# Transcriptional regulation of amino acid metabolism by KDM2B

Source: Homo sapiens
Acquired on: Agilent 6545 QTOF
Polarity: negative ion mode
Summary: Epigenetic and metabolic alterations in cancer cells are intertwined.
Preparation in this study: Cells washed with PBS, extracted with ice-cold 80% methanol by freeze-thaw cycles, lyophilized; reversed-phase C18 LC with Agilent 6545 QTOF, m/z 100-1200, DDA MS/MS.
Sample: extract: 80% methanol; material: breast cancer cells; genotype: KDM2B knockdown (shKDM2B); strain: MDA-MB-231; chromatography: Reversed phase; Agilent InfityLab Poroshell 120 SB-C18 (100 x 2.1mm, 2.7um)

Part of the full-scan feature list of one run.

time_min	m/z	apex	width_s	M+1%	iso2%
0.07	233.154	6.3e4	9	19	-
0.08	163.004	4.6e4	3	-	-
0.13	162.985	5.5e4	3	-	-
0.43	219.031	4.7e4	47	-	-
0.43	237.042	3.6e4	22	-	-
0.51	135.029	2.4e5	51	-	-
0.59	151.021	3.5e4	8	-	-
0.66	151.060	3.8e4	33	-	-
0.78	162.985	6.1e4	43	-	-
0.83	207.836	1.2e5	49	-	-
0.83	147.010	1.1e5	6	-	-
0.85	146.937	1.0e5	10	-	-
0.92	174.044	8.0e4	45	-	-
0.93	147.010	1.1e5	5	-	-
0.94	178.977	2.5e5	3	-	-
0.95	352.209	2.0e5	5	13	-
0.95	206.972	1.6e5	4	-	-
0.95	634.246	7.9e4	7	29	33
0.95	658.289	6.2e4	5	24	-
0.95	409.267	6.2e4	8	-	-
0.95	342.179	6.0e4	6	-	-
0.95	222.984	5.1e4	5	-	-
0.96	626.265	1.9e5	7	27	7
0.97	138.920	1.5e5	4	-	-
0.97	140.917	9.4e4	4	-	-
0.98	166.923	2.2e5	5	-	-
0.98	122.951	6.5e4	4	-	-
0.98	191.945	5.1e4	5	-	-
0.98	225.897	4.7e4	9	-	-
0.98	268.879	4.3e4	3	-	-
0.99	168.835	3.4e5	4	-	-
0.99	516.897	2.9e5	3	42	42
0.99	146.960	2.6e5	5	-	-
0.99	392.888	1.2e5	4	29	71
0.99	318.946	1.2e5	4	21	-
0.99	376.910	9.5e4	3	37	-
0.99	249.010	9.5e4	3	-	-
0.99	348.958	7.6e4	3	16	-
0.99	186.972	7.5e4	4	-	-
0.99	328.880	7.1e4	3	-	-
0.99	548.852	6.9e4	3	-	-
0.99	322.941	6.6e4	4	26	-
0.99	294.885	6.2e4	3	-	-
0.99	152.943	5.5e4	3	-	-
0.99	434.871	5.3e4	4	-	-
0.99	316.898	5.3e4	4	-	-
0.99	252.901	5.0e4	4	29	102
0.99	210.949	4.5e4	4	-	-
0.99	406.910	4.4e4	3	-	-
1.01	234.977	3.0e5	4	-	-
1.01	102.987	2.0e5	4	-	-
1.01	178.948	1.9e5	4	-	-
1.01	532.875	1.8e5	3	27	31
1.01	198.922	1.6e5	4	-	-
1.01	244.963	1.6e5	3	26	-
1.01	302.969	1.4e5	3	24	-
1.01	154.932	1.4e5	4	-	-
1.01	312.903	1.3e5	3	13	65
1.01	189.989	1.3e5	4	-	-
1.01	200.919	1.1e5	5	-	-
1.01	180.861	8.9e4	3	-	-
1.01	156.928	8.8e4	3	-	-
1.01	134.874	8.5e4	3	-	-
1.01	276.954	8.1e4	4	-	-
1.01	332.980	7.0e4	3	-	-
1.01	501.921	6.7e4	3	-	-
1.01	220.996	6.5e4	4	-	-
1.01	292.929	6.4e4	3	-	-
1.01	219.999	6.2e4	4	-	-
1.01	202.918	6.1e4	4	-	-
1.01	474.922	4.8e4	3	-	-
1.01	442.861	4.4e4	3	-	-
1.01	597.151	4.3e4	3	-	-
1.01	176.825	4.3e4	4	-	-
1.01	307.137	4.1e4	4	-	-
1.02	372.902	1.7e5	2	-	-
1.02	136.871	1.1e5	3	-	-
1.02	163.041	6.1e4	8	-	-
1.02	256.977	3.5e5	2	-	-
1.02	606.881	1.7e5	5	-	-
1.02	674.867	1.2e5	4	-	-
1.04	544.908	3.6e5	2	-	-
1.04	612.895	3.4e5	2	30	20
1.04	628.873	2.9e5	2	-	-
1.04	240.994	2.2e5	3	-	-
1.04	696.861	1.9e5	2	-	-
1.05	718.855	3.6e5	3	-	-
1.05	374.906	2.4e5	3	-	-
1.05	308.982	2.1e5	3	-	-
1.05	376.969	2.1e5	3	-	-
1.05	646.858	1.7e5	3	-	-
1.05	744.860	1.2e5	3	-	-
1.05	880.837	1.0e5	3	-	-
1.05	129.974	9.5e4	3	-	-
1.05	394.891	7.3e4	3	-	-
1.06	849.848	3.6e5	3	57	-
1.06	721.863	3.4e5	3	-	-
1.06	917.838	3.3e5	3	-	-
1.06	883.845	3.3e5	3	27	-
1.06	823.847	3.2e5	3	-	-
